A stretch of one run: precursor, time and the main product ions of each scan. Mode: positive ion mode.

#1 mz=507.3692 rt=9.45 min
[247.2474,100] | [177.0948,88] | [145.0994,87] |
[313.2761,83] | [455.3556,83] | [147.1134,79] |
[233.0697,72] | [109.9351,71] | [165.0923,71] |
[274.2352,71] | [332.2636,68] | [339.2738,68] |
[259.1796,62] | [370.1367,62] | [149.1317,61] |
[348.7264,61] | [286.2283,59] | [472.3716,58] |
[147.0818,57] | [177.0286,57] | [337.0186,57] |
[504.3372,56] | [95.0850,56] | [136.1052,56] |
[215.1855,54] | [303.1796,54] | [356.1373,54] |
[119.0883,53]

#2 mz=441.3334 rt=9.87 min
[441.3360,100] | [189.1256,26] | [275.1590,19] |
[157.1064,19] | [203.1459,16] | [140.0696,16] |
[162.1477,15] | [165.0883,15] | [315.6696,15] |
[159.1197,14] | [138.1369,14] | [167.0850,13] |
[201.0867,13] | [101.0557,12] | [197.0426,12] |
[398.2419,12] | [283.1208,12] | [183.1581,12] |
[191.1415,12] | [197.1347,12] | [257.1554,12] |
[123.1591,11] | [161.1358,11] | [147.1089,11] |
[217.1596,11] | [327.2482,11] | [147.0801,11] |
[191.0449,11]

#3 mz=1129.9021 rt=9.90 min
[359.2944,100] | [360.2979,29] | [341.2834,15] |
[342.2851,5] | [323.2727,5] | [209.1529,4] |
[263.1995,4] | [149.1316,4] | [177.1625,4] |
[249.1843,4] | [195.1382,4] | [191.1786,3] |
[361.2992,3] | [223.1678,3] | [245.2245,3] |
[163.1477,3] | [169.1216,3] | [237.1849,3]

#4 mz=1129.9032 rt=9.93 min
[359.2948,100] | [360.2981,28] | [341.2830,16] |
[323.2719,7] | [361.3015,6] | [149.1311,5] |
[342.2860,5] | [209.1547,5] | [249.1840,4] |
[169.1220,4] | [223.1685,4] | [177.1636,4] |
[195.1376,4] | [263.2002,4] | [163.1472,3] |
[181.1216,3] | [191.1795,3] | [237.1847,3] |
[245.2261,3] | [135.1176,3] | [699.5698,3] |
[205.1944,2] | [231.2086,2] | [753.6028,2]

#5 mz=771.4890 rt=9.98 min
[771.4907,100] | [399.2817,48] | [359.3026,17] |
[155.0753,14] | [433.2424,11] | [433.2936,10] |
[383.1944,8] | [490.2695,8] | [493.3066,8] |
[415.2616,8] | [385.2416,8] | [448.1824,8] |
[474.1070,8] | [219.0897,8] | [423.2402,8] |
[157.1400,7] | [401.3064,7] | [584.7333,7] |
[375.2361,7] | [395.2350,7] | [420.9859,7] |
[472.3450,7] | [620.8779,7] | [426.1404,7] |
[461.2927,7] | [139.0755,7] | [295.2179,7] |
[407.1852,7]

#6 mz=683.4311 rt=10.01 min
[683.4326,100] | [393.1176,11] | [401.1867,10] |
[300.1942,9] | [303.1550,9] | [353.2019,9] |
[431.2436,8] | [494.7644,8] | [681.4052,8] |
[159.1120,8] | [403.2238,8] | [647.3956,8] |
[157.1035,8] | [473.2675,8] | [177.0596,8] |
[291.2286,8] | [455.3985,8] | [308.1886,7] |
[535.3387,7] | [335.1232,7] | [478.2013,7] |
[681.3566,7] | [140.0664,7] | [311.1899,7] |
[323.0725,7] | [418.3064,7] | [321.1318,7] |
[380.0140,7]

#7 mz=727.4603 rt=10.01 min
[727.4597,100] | [451.2794,15] | [434.2787,12] |
[433.2578,12] | [145.9181,11] | [151.1457,11] |
[351.1600,11] | [294.0134,11] | [123.1238,10] |
[150.0992,10] | [280.0821,10] | [427.1256,10] |
[178.1170,10] | [556.0964,9] | [181.0525,9] |
[487.2634,9] | [343.1065,9] | [394.2417,9] |
[480.2726,9] | [399.3256,9] | [683.4337,9] |
[149.1353,9] | [602.1649,9] | [135.0911,9] |
[180.1016,9] | [698.5392,9] | [353.2040,8] |
[363.0762,8]

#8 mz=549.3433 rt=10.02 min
[257.1650,100] | [180.1030,16] | [258.1696,15] |
[229.1685,3] | [547.3601,3] | [245.1644,2]

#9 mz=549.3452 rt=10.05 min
[257.1644,100] | [258.1655,18] | [180.1018,15] |
[229.1695,6] | [245.1558,3] | [259.1741,3] |
[230.1754,2]

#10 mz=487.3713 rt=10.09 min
[487.3709,100] | [472.3726,14] | [413.2332,13] |
[372.2077,12] | [337.2113,12] | [148.0054,11] |
[163.0678,11] | [182.1024,11] | [139.1175,11] |
[159.1120,11] | [184.1170,11] | [208.9272,11] |
[449.2642,11] | [299.1343,10] | [261.2259,10] |
[350.2009,10] | [92.0577,10] | [297.2073,10] |
[172.1694,10] | [215.1676,10] | [293.2299,10] |
[318.9625,10] | [147.1201,10] | [157.0997,10] |
[179.1424,10] | [172.1172,9] | [278.2222,9] |
[397.9483,9]

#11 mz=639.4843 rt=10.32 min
[339.2200,100] | [357.2294,88] | [639.4882,47] |
[375.2442,39] | [340.2256,31] | [321.2154,31] |
[337.1901,22] | [341.1753,21] | [358.2340,16] |
[293.1687,14] | [355.2143,14] | [339.1661,13] |
[612.4565,13] | [274.9825,13] | [294.1992,13] |
[483.2655,13] | [341.2092,12] | [633.1065,12] |
[235.0917,12] | [347.7317,12] | [323.1949,11] |
[261.9010,11] | [376.2628,11] | [177.0493,11] |
[387.1772,11] | [210.1213,11] | [184.1171,11] |
[139.1433,10]

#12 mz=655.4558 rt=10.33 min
[355.1912,100] | [337.1807,95] | [356.1967,23] |
[335.1747,17] | [353.2029,17] | [336.1737,16] |
[338.1817,16] | [653.4071,15] | [354.1985,15] |
[355.2416,15] | [371.1940,14] | [351.1851,13] |
[631.2922,12] | [637.4703,12] | [637.4158,11] |
[339.1867,11] | [353.1765,10] | [373.1979,10] |
[185.1028,10] | [536.2867,10] | [119.0750,10] |
[355.3169,10] | [289.1055,10] | [319.2004,10] |
[487.1360,10] | [175.0056,9] | [391.1990,9] |
[325.0082,9]

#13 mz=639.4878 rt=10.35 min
[339.2195,100] | [357.2292,98] | [321.2042,31] |
[375.2428,29] | [323.2597,28] | [340.2255,26] |
[341.2188,24] | [357.1816,23] | [358.2293,17] |
[337.1775,17] | [361.2357,16] | [355.1914,16] |
[639.4875,14] | [354.2488,13] | [376.2402,13] |
[171.0290,13] | [326.2172,13] | [615.3430,12] |
[204.0574,12] | [369.3260,12] | [133.1116,12] |
[458.3516,11] | [351.2223,11] | [356.1979,11] |
[132.0062,11] | [338.1540,11] | [143.1019,11] |
[149.0709,11]

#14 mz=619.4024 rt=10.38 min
[540.0049,100] | [619.4092,60] | [558.0144,36] |
[475.9871,35] | [323.2601,35] | [477.9873,29] |
[393.9654,29] | [321.2352,20] | [95.8863,17] |
[455.9873,17] | [357.2254,17] | [413.9817,15] |
[351.9565,13] | [245.9332,12] | [125.9916,12] |
[322.2352,11] | [457.9864,10] | [541.0087,10] |
[478.9812,10] | [395.9894,9] | [140.0668,9] |
[208.9616,9] | [354.9330,9] | [274.9382,8] |
[269.9356,8] | [561.3952,8] | [352.9549,8] |
[373.9598,8]

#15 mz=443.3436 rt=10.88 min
[165.0915,100] | [105.0752,25] | [166.0948,21] |
[160.1163,18] | [215.1441,18] | [173.1329,17] |
[163.1580,16] | [432.2507,16] | [372.1498,15] |
[95.0801,15] | [109.1067,15] | [383.1781,14] |
[137.1387,14] | [205.1182,14] | [208.1491,14] |
[198.1433,14] | [355.2091,14] | [121.1038,14] |
[148.0893,14] | [175.1417,14] | [140.0732,13] |
[189.1237,13] | [377.9781,13] | [135.0845,13] |
[161.1265,13] | [213.1545,13] | [339.2148,13] |
[426.3694,13]

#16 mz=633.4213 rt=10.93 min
[633.4128,100] | [355.2082,18] | [327.2271,18] |
[289.2177,17] | [327.1691,16] | [576.4136,15] |
[340.2662,14] | [356.0392,13] | [444.7884,13] |
[79.0005,13] | [156.0405,13] | [293.1789,13] |
[198.0960,13] | [425.1641,13] | [93.0694,12] |
[455.1440,12] | [163.1033,12] | [367.6659,12] |
[586.2672,12] | [277.1920,12] | [303.2498,11] |
[301.1592,11] | [552.1075,11] | [617.2325,11] |
[315.2495,11] | [544.3120,11] | [565.0547,11] |
[221.0475,11]

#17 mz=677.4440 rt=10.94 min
[677.4446,100] | [321.2449,33] | [344.2230,18] |
[381.2162,15] | [211.1570,15] | [574.5730,15] |
[675.3889,14] | [345.1862,14] | [349.1491,14] |
[315.1965,13] | [365.6904,13] | [494.2781,13] |
[450.1748,13] | [302.0963,13] | [169.0150,13] |
[493.2533,13] | [122.0410,13] | [306.0844,13] |
[347.2537,12] | [558.3768,12] | [322.2225,12] |
[554.2999,12] | [544.1683,12] | [303.2671,12] |
[510.2300,12] | [132.9854,11] | [272.0960,11] |
[297.2602,11]

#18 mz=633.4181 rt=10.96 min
[633.4220,100] | [631.4585,25] | [323.1510,22] |
[533.8862,18] | [337.2418,17] | [171.0211,17] |
[350.2530,15] | [336.1318,14] | [133.1046,14] |
[595.3419,13] | [191.1057,13] | [299.2065,13] |
[333.2299,13] | [353.1756,13] | [140.0687,12] |
[317.7141,12] | [357.2779,12] | [411.2582,12] |
[396.3123,12] | [473.1030,12] | [521.0446,12] |
[233.0814,12] | [304.0293,12] | [358.2141,12] |
[267.1252,11] | [284.1250,11] | [512.1849,11] |
[559.4271,11]

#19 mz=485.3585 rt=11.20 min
[485.3588,100] | [321.2758,7] | [482.3704,7] |
[175.1448,6] | [373.1996,6] | [140.0671,6] |
[330.6618,6] | [113.0959,6] | [197.1857,6] |
[108.0236,6] | [341.1723,5] | [161.0878,5] |
[245.1437,5] | [107.0877,5] | [162.0184,5] |
[207.2009,5] | [325.0795,5] | [433.9508,5] |
[115.0405,5] | [135.1094,5] | [194.2343,5] |
[347.1998,5] | [185.0134,5] | [208.0917,5] |
[287.1549,5] | [344.8386,5] | [481.2917,5] |
[261.1453,5]

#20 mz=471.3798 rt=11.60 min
[471.3774,100] | [140.0668,25] | [367.1888,22] |
[214.0723,16] | [195.0939,13] | [141.0774,13] |
[193.0889,12] | [60.9349,12] | [241.1212,12] |
[274.1156,12] | [201.0975,12] | [339.2019,12] |
[111.0734,11] | [325.1007,11] | [201.1708,11] |
[187.0357,11] | [201.0158,11] | [277.1815,11] |
[371.2091,10] | [358.2171,10] | [164.9206,10] |
[328.1506,10] | [139.1125,10] | [121.1049,10] |
[169.1025,10] | [326.2809,10] | [379.0837,10] |
[176.0613,9]

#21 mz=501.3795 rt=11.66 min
[501.3743,100] | [327.2222,28] | [270.1318,21] |
[147.0509,18] | [279.1476,18] | [367.2690,18] |
[460.7922,18] | [161.0760,16] | [135.1199,15] |
[405.0892,15] | [440.1048,15] | [367.2080,14] |
[137.1293,14] | [151.1405,14] | [223.1623,14] |
[255.2206,14] | [245.1008,14] | [322.2756,14] |
[277.1287,13] | [279.2406,13] | [418.3177,13] |
[191.1384,13] | [171.0312,13] | [213.1021,13] |
[282.2447,13] | [295.2206,13] | [427.1330,13] |
[179.1448,12]

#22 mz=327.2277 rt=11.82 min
[327.2313,100] | [135.1199,13] | [325.2656,13] |
[208.8925,12] | [162.1323,11] | [199.0648,11] |
[220.9200,11] | [175.0054,11] | [191.0432,11] |
[267.2646,11] | [127.0070,10] | [107.0877,10] |
[171.1223,10] | [245.0324,10] | [109.1006,10] |
[175.1474,10] | [79.8898,10] | [197.1400,10] |
[251.2257,10] | [284.2922,10] | [160.9852,10] |
[325.2231,10] | [143.0745,9] | [133.0999,9] |
[165.1110,9] | [195.1140,9] | [284.7314,9] |
[149.1352,9]

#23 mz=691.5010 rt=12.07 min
[691.4935,100] | [199.1180,16] | [485.3530,14] |
[609.1884,13] | [557.2607,13] | [311.6978,12] |
[446.0293,12] | [296.2631,12] | [664.9451,12] |
[339.0602,12] | [261.0487,11] | [555.0922,11] |
[337.1669,11] | [454.0623,11] | [509.0622,11] |
[190.0023,10] | [383.1895,10] | [499.1013,10] |
[657.5132,10] | [360.0366,10] | [212.0298,10] |
[504.2480,10] | [611.2457,10] | [247.2433,10] |
[326.1805,10] | [326.9348,9] | [327.2260,9] |
[131.0007,9]

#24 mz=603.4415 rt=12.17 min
[603.4404,100] | [328.2296,25] | [345.2082,24] |
[361.1761,22] | [327.2244,21] | [279.2502,16] |
[114.8741,15] | [289.1519,15] | [337.2323,15] |
[140.0689,14] | [207.7875,14] | [304.0871,14] |
[163.0901,14] | [343.9454,14] | [299.1231,13] |
[387.1917,13] | [133.1028,13] | [160.9774,13] |
[233.1506,13] | [135.0422,13] | [217.1191,13] |
[563.4949,13] | [600.4423,13] | [347.2304,13] |
[222.0916,13] | [320.1093,13] | [437.2121,13] |
[463.7618,13]

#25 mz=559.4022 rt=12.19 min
[157.0996,100] | [177.1284,92] | [285.1707,89] |
[133.0952,88] | [425.0524,88] | [499.1810,88] |
[557.3766,88] | [196.0334,86] | [305.2114,86] |
[539.3737,86] | [354.9514,85] | [355.2585,85] |
[340.2030,84] | [351.0897,84] | [500.2665,84] |
[138.0665,82] | [195.0604,82] | [217.0841,81] |
[194.8690,79] | [199.0282,77] | [298.2438,75] |
[420.3038,75] | [315.2381,74] | [128.9813,73] |
[289.1960,73] | [357.2774,73] | [309.1706,71] |
[313.2296,70]

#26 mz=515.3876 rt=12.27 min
[515.3908,100] | [178.0474,32] | [238.0626,25] |
[160.0398,24] | [499.3581,20] | [286.2556,14] |
[257.2596,14] | [216.0717,14] | [299.1436,14] |
[363.1922,14] | [193.0942,14] | [181.1026,13] |
[237.1618,13] | [305.2597,13] | [307.1136,12] |
[155.0359,12] | [239.0881,12] | [146.0544,12] |
[399.0143,12] | [455.2398,12] | [265.1756,11] |
[293.9952,11] | [304.1667,11] | [282.0836,11] |
[442.3001,11] | [327.2434,11] | [513.3556,11] |
[397.8240,11]

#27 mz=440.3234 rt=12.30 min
[440.3241,100] | [158.0334,29] | [140.0652,17] |
[305.2733,13] | [351.1825,11] | [160.0465,10] |
[315.1628,10] | [333.9403,9] | [184.9990,9] |
[199.0709,9] | [198.1148,9] | [273.1223,9] |
[283.1064,8] | [134.9936,8] | [199.1149,8] |
[160.0908,8] | [159.1089,8] | [235.9603,8] |
[344.0078,8] | [425.1544,8] | [232.2135,8] |
[307.2285,8] | [191.0352,7] | [221.1147,7] |
[310.1609,7] | [129.0963,7] | [270.1447,7] |
[135.1230,7]

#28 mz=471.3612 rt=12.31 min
[471.3628,100] | [469.3539,35] | [140.0667,17] |
[229.1613,11] | [164.9280,11] | [196.1083,11] |
[323.1606,10] | [69.0391,10] | [272.9515,10] |
[305.2770,10] | [213.1097,10] | [469.2181,10] |
[218.1277,9] | [302.1386,9] | [339.2427,9] |
[138.9085,9] | [187.0324,9] | [189.0483,9] |
[396.0024,9] | [155.1077,9] | [165.1169,9] |
[191.0028,9] | [233.0685,9] | [357.1978,9] |
[358.2166,9] | [387.1680,9] | [433.3624,9] |
[169.1049,9]

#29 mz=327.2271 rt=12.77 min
[327.2255,100] | [325.2147,18] | [235.8921,17] |
[115.9620,13] | [202.8800,13] | [247.2463,12] |
[193.1966,12] | [235.8659,11] | [290.1737,11] |
[135.0538,11] | [244.8828,11] | [158.9913,11] |
[197.8577,11] | [263.8954,11] | [151.1511,10] |
[284.2885,10] | [110.1076,10] | [158.1652,10] |
[286.0710,10] | [306.1601,10] | [143.0815,9] |
[217.8814,9] | [230.1224,9] | [264.2765,9] |
[269.0643,9] | [116.9693,9] | [132.9874,9] |
[137.1362,9]

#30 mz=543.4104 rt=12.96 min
[543.4128,100] | [541.3758,22] | [192.0406,10] |
[421.0660,10] | [314.9769,10] | [394.9749,10] |
[189.0062,9] | [262.8340,9] | [123.1169,9] |
[238.9100,9] | [267.1785,9] | [337.1375,9] |
[393.1992,9] | [507.4128,9] | [125.1032,9] |
[247.1323,9] | [359.8892,9] | [450.0132,9] |
[541.1523,9] | [117.0660,8] | [373.3888,8] |
[379.2848,8] | [153.0869,8] | [207.0147,8] |
[444.3010,8] | [189.0608,8] | [289.9977,8] |
[316.0114,8]

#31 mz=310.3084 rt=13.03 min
[310.3084,100] | [142.1213,19] | [180.8648,15] |
[218.9066,15] | [121.0261,14] | [197.0449,14] |
[137.8283,14] | [178.1218,13] | [127.1144,13] |
[137.9777,13] | [295.0939,12] | [135.1183,12] |
[178.0528,11] | [159.1141,11] | [219.0625,11] |
[221.1859,11] | [253.1066,11] | [151.0344,10] |
[251.8621,10] | [269.1555,10] | [98.0666,10] |
[152.1513,10] | [257.2630,10] | [116.9779,10] |
[148.1060,10] | [165.1250,10] | [206.9689,10] |
[208.1115,10]

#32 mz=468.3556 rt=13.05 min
[468.3596,100] | [186.0649,23] | [204.0738,15] |
[305.2793,15] | [466.5512,10] | [401.9745,8] |
[165.0927,8] | [167.0050,8] | [177.1258,8] |
[447.3820,7] | [153.0182,7] | [261.1386,7] |
[278.1354,7] | [226.0070,7] | [294.3195,7] |
[174.9947,7] | [273.1194,7] | [335.2097,7] |
[332.1488,7] | [425.3558,7] | [262.2480,6] |
[191.0138,6] | [457.0533,6] | [166.0892,6] |
[326.9886,6] | [379.0257,6] | [156.9328,6] |
[213.0063,6]

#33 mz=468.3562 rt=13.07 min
[468.3566,100] | [186.0618,36] | [305.2845,18] |
[339.1798,15] | [78.9368,14] | [140.0684,13] |
[169.0095,13] | [181.0548,13] | [172.0309,12] |
[260.9171,12] | [340.0932,12] | [389.9977,12] |
[137.0571,11] | [140.0496,11] | [234.0653,11] |
[284.7984,11] | [306.2751,11] | [449.2002,11] |
[183.0475,11] | [313.1771,11] | [224.9236,11] |
[351.0750,11] | [199.0003,10] | [340.1922,10] |
[405.0811,10] | [281.9499,10] | [400.8237,10] |
[465.3557,10]

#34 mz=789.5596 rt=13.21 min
[789.5591,100] | [787.5560,13] | [397.2629,10] |
[357.2997,9] | [184.0700,8] | [188.1055,7] |
[416.2951,7] | [337.0647,7] | [204.1051,6] |
[305.2983,6] | [369.2867,6] | [593.3429,6] |
[177.1146,6] | [131.0825,6] | [309.2216,6] |
[267.2644,6] | [458.0099,6] | [351.2127,6] |
[398.2767,6] | [505.5119,6] | [622.5910,6] |
[335.2316,6] | [348.9700,5] | [465.3774,5] |
[180.0744,5] | [186.0773,5] | [444.1718,5] |
[654.9467,5]

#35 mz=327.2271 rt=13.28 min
[327.2252,100] | [325.2115,31] | [233.8960,27] |
[124.0871,21] | [264.8778,17] | [163.1460,14] |
[285.2739,13] | [117.0679,13] | [135.8473,13] |
[256.2597,12] | [187.1470,12] | [186.2128,12] |
[257.2612,12] | [262.8920,11] | [117.0884,11] |
[119.0812,11] | [284.2928,11] | [97.1005,11] |
[172.1793,11] | [109.0994,11] | [128.9610,11] |
[223.0938,11] | [110.8661,11] | [198.9973,11] |
[97.0613,10] | [107.0816,10] | [126.9576,10] |
[133.1089,10]

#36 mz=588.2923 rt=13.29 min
[301.1534,100] | [302.1559,20] | [288.1455,16] |
[299.1392,7] | [301.2091,5] | [303.1615,4] |
[273.1560,4] | [289.1535,4] | [588.2859,4] |
[259.1347,3] | [271.0896,3] | [586.2752,3] |
[273.1154,3] | [464.2088,3] | [258.1661,3] |
[515.2808,3] | [226.0951,2] | [301.2418,2] |
[257.1628,2] | [499.8606,2] | [273.1219,2] |
[127.1435,2] | [229.1314,2] | [240.1375,2] |
[321.2342,2]

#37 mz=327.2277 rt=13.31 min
[327.2292,100] | [261.8894,15] | [325.2079,15] |
[256.2542,14] | [233.8940,11] | [231.0881,10] |
[96.0904,9] | [152.1267,9] | [248.2441,9] |
[201.1703,9] | [289.2025,9] | [110.8953,8] |
[171.1141,8] | [285.2757,8] | [87.0746,8] |
[100.0390,8] | [215.8894,8] | [230.1352,8] |
[307.2265,8] | [97.1024,8] | [135.1161,8] |
[281.1899,8] | [141.1265,8] | [274.2700,8] |
[103.0757,8] | [126.9709,8] | [149.1329,7] |
[186.2208,7]

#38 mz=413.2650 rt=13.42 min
[413.2616,100] | [301.1399,44] | [189.0138,24] |
[171.0058,24] | [302.1415,15] | [357.0912,10] |
[339.0894,8] | [53.0696,8] | [202.1305,7] |
[120.0833,7] | [184.1328,7] | [185.9444,7] |
[111.1237,7] | [291.1498,7] | [340.1005,6] |
[244.0624,6] | [212.8958,6] | [288.1121,6] |
[233.0749,6] | [107.9987,6] | [187.0656,6] |
[124.9943,6] | [392.1871,6] | [201.0242,6] |
[329.1055,6] | [369.2714,6] | [410.9309,6] |
[240.1253,6]

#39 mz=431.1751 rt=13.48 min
[431.1754,100] | [191.1064,53] | [164.0839,28] |
[151.0768,18] | [391.2723,13] | [173.0977,11] |
[192.1371,10] | [184.8914,10] | [213.0886,9] |
[415.1375,9] | [161.1293,9] | [271.1387,9] |
[95.0896,9] | [177.0887,9] | [303.1001,9] |
[415.2737,9] | [385.3322,9] | [415.1887,9] |
[223.0789,8] | [58.0769,8] | [187.1552,8] |
[205.1131,8] | [150.0768,8] | [152.0880,8] |
[357.3558,8] | [189.0882,8] | [162.9024,8] |
[335.2532,8]

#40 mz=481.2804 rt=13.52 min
[481.2823,100] | [193.0447,8] | [208.2148,7] |
[265.1018,7] | [344.2184,6] | [333.0658,6] |
[468.9173,6] | [125.0232,6] | [211.1795,6] |
[373.1009,6] | [139.0703,6] | [323.9759,6] |
[275.1103,6] | [425.1425,6] | [219.2126,6] |
[459.3763,6] | [271.2140,5] | [353.3391,5] |
[382.1782,5] | [397.0517,5] | [465.2786,5] |
[139.0023,5] | [139.1500,5] | [213.1222,5] |
[294.9404,5] | [351.1777,5] | [233.0444,5] |
[345.0265,5]

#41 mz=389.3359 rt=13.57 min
[149.0236,100] | [260.1244,16] | [279.1672,14] |
[214.0256,13] | [213.0555,13] | [125.1299,12] |
[290.9496,11] | [349.2555,11] | [148.9199,11] |
[246.9213,11] | [256.9730,10] | [195.0743,10] |
[247.1837,10] | [268.1326,10] | [330.8855,10] |
[121.0239,10] | [269.0675,10] | [304.2952,10] |
[315.1886,10] | [322.3145,10] | [186.8888,10] |
[305.7950,10] | [387.2831,10] | [269.8571,10] |
[273.1357,10] | [163.0674,9] | [219.9872,9] |
[184.8968,9]

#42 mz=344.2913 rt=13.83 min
[344.2932,100] | [330.1376,15] | [292.2259,14] |
[122.0715,12] | [173.1040,12] | [342.1875,12] |
[234.8992,11] | [140.0660,11] | [235.1887,11] |
[232.1532,10] | [328.2630,10] | [283.1985,10] |
[177.1152,10] | [243.0696,10] | [263.8954,10] |
[163.0775,9] | [141.0416,9] | [244.2179,9] |
[254.8553,9] | [150.1353,9] | [192.1344,9] |
[283.0699,9] | [121.1005,9] | [163.1461,9] |
[170.1328,9] | [314.2401,9] | [196.9668,8] |
[233.1507,8]

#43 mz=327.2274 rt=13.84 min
[327.2268,100] | [325.2078,11] | [215.8921,10] |
[220.8758,10] | [210.9196,9] | [230.8657,9] |
[186.2230,9] | [228.9040,9] | [245.8760,8] |
[131.0847,7] | [159.0840,7] | [218.8905,7] |
[233.9025,7] | [284.2917,7] | [98.9601,7] |
[238.8784,7] | [158.9661,6] | [325.3669,6] |
[244.1740,6] | [124.0848,6] | [225.8783,6] |
[97.0966,6] | [125.8268,6] | [180.9824,6] |
[194.8606,6] | [201.8592,6] | [267.2057,6] |
[130.1147,6]

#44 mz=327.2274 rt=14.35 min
[327.2264,100] | [325.2117,34] | [243.8871,16] |
[238.8775,15] | [261.8905,14] | [215.8887,14] |
[186.2243,12] | [158.9652,11] | [210.8850,10] |
[234.8992,10] | [257.9107,9] | [263.8839,9] |
[204.8640,9] | [280.9103,9] | [200.1318,9] |
[233.8957,9] | [218.8842,8] | [311.1785,8] |
[194.8662,8] | [240.8928,8] | [127.9742,8] |
[199.8985,8] | [256.9253,8] | [325.2583,7] |
[52.0436,7] | [118.9620,7] | [122.8920,7] |
[219.0037,7]

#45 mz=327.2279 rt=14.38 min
[327.2285,100] | [325.2111,28] | [261.1417,17] |
[233.8937,16] | [210.8853,16] | [244.8844,14] |
[202.8594,13] | [213.8790,13] | [115.9605,13] |
[215.8924,13] | [220.8719,12] | [203.8864,11] |
[158.9613,11] | [227.0300,10] | [227.8724,10] |
[256.8804,9] | [84.0465,9] | [138.9812,9] |
[101.0674,9] | [149.0218,9] | [228.8937,9] |
[117.9609,8] | [194.8720,8] | [246.8745,8] |
[325.2546,8] | [261.8951,8] | [187.8745,8] |
[223.9021,8]

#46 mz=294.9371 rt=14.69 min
[115.9637,100] | [117.9591,44] | [119.9562,25] |
[133.9720,14] | [118.9576,13] | [281.1435,10] |
[110.9791,10] | [198.1066,9] | [168.9939,9] |
[135.9678,9] | [211.9435,9] | [238.2223,9] |
[213.9432,8] | [126.0901,8] | [207.1211,8] |
[249.9625,8] | [293.0862,8] | [143.9625,7] |
[186.9948,7] | [231.9569,7] | [247.9663,7] |
[248.9621,7] | [211.9833,7] | [256.2725,7] |
[284.1210,7] | [232.1744,7] | [264.1085,7] |
[266.9946,7]

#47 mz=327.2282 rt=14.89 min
[327.2269,100] | [215.8900,29] | [263.8875,18] |
[238.8719,17] | [253.9062,16] | [228.8950,15] |
[243.8772,15] | [233.9017,15] | [212.8748,14] |
[194.8772,13] | [240.8770,13] | [192.8678,13] |
[261.8882,12] | [232.8568,11] | [144.1365,11] |
[197.8825,10] | [245.8684,10] | [210.8805,10] |
[215.9372,10] | [148.0284,10] | [186.2200,10] |
[239.8770,10] | [235.8922,9] | [282.9791,9] |
[183.1977,9] | [230.8676,9] | [115.9677,9] |
[230.1371,8]

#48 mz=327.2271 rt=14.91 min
[327.2285,100] | [325.2224,31] | [215.8889,30] |
[217.8881,23] | [216.8906,20] | [230.8655,19] |
[220.8629,19] | [243.8860,17] | [115.9620,16] |
[228.8935,13] | [230.8947,11] | [254.8836,11] |
[238.8772,10] | [257.0142,10] | [303.7474,10] |
[182.9665,10] | [244.8916,10] | [174.0098,10] |
[192.8729,10] | [233.1899,10] | [197.0252,9] |
[225.8931,9] | [261.8948,9] | [147.1107,9] |
[233.8978,9] | [245.8794,9] | [118.9667,9] |
[165.1118,9]

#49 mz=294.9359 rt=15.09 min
[115.9628,100] | [117.9594,64] | [229.9541,25] |
[158.9595,20] | [247.9675,20] | [211.9393,13] |
[119.9559,13] | [235.1155,10] | [134.0993,10] |
[135.9748,10] | [250.1207,10] | [145.0977,9] |
[277.1549,9] | [198.0087,9] | [212.9511,9] |
[120.9572,9] | [172.0933,9] | [133.9741,8] |
[109.1357,8] | [158.9863,8] | [256.2671,8] |
[190.0159,8] | [195.9613,8] | [283.0599,8] |
[211.0958,7] | [214.1158,7] | [116.9606,7] |
[231.9502,7]

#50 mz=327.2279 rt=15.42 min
[327.2278,100] | [325.2094,20] | [220.8690,17] |
[118.9672,15] | [222.8525,15] | [210.8834,14] |
[215.8867,13] | [261.8898,13] | [247.8851,11] |
[237.9001,11] | [230.8769,11] | [192.8725,11] |
[264.8863,9] | [205.8693,9] | [230.8521,9] |
[240.8727,9] | [107.0608,8] | [216.8848,8] |
[202.8629,7] | [161.0404,7] | [204.8870,7] |
[244.8863,7] | [294.1487,7] | [193.8809,7] |
[217.8835,7] | [283.2001,7] | [172.1662,7] |
[232.8865,7]

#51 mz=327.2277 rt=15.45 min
[327.2261,100] | [215.8886,21] | [233.9007,20] |
[235.8918,14] | [228.8997,13] | [115.9633,13] |
[230.8668,13] | [238.8764,13] | [212.8742,12] |
[245.8836,11] | [256.8861,11] | [116.9688,10] |
[220.8652,10] | [232.8589,9] | [243.8853,9] |
[261.8899,9] | [251.9072,9] | [202.8650,9] |
[217.8857,9] | [325.2144,9] | [124.1378,8] |
[204.8636,8] | [133.9724,8] | [203.8921,8] |
[213.0378,7] | [263.8880,7] | [246.8367,7] |
[273.1747,7]

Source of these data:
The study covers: Homo sapiens, Rattus norvegicus
Instrument: maXis
Preparation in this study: Stool extracts, C18 reversed-phase UHPLC, Bruker maXis Impact QTOF, positive polarity LC-MS/MS.
Method: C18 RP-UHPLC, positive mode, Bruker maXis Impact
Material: stool
Project: Global Stool Dataset - C18-LC-MS/MS Positive polarity
Repository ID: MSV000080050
